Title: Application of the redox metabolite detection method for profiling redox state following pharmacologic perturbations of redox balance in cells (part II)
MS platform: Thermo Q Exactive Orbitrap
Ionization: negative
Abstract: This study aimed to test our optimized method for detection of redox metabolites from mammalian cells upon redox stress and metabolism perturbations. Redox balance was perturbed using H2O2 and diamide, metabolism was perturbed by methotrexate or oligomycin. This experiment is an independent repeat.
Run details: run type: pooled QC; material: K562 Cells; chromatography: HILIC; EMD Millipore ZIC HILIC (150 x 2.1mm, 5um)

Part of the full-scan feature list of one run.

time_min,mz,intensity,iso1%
10.78,312.978,9.8e4,-
10.78,317.033,9.1e4,-
10.78,96.973,8.1e4,-
10.78,296.983,7.6e4,-
10.78,336.876,7.1e4,-
10.78,250.972,7.0e4,-
10.78,348.026,6.7e4,-
10.78,185.082,6.6e4,-
10.78,155.108,6.4e4,-
10.78,548.806,6.4e4,-
10.78,401.017,6.1e4,-
10.78,304.992,6.0e4,-
10.78,241.031,5.6e4,-
10.78,395.131,4.9e4,-
10.78,387.118,4.8e4,-
10.78,99.045,4.8e4,-
10.78,318.877,4.8e4,-
10.78,429.021,4.7e4,-
10.78,574.938,4.1e4,-
10.78,330.880,4.0e4,-
10.78,421.040,3.7e4,-
10.78,410.150,3.5e4,-
10.78,398.888,3.4e4,-
10.80,290.982,7.0e4,-
10.80,454.839,6.1e4,-
10.81,201.038,4.2e5,-
10.81,434.865,4.0e5,-
10.81,266.968,3.8e5,-
10.81,288.997,3.6e5,-
10.81,198.918,3.6e5,-
10.81,311.169,3.4e5,13
10.81,158.926,3.2e5,-
10.81,325.185,3.2e5,16
10.81,307.008,2.9e5,-
10.81,273.002,2.5e5,-
10.81,133.010,2.3e5,-
10.81,423.162,1.8e5,22
10.81,213.982,1.8e5,-
10.81,196.951,1.7e5,-
10.81,219.036,1.6e5,-
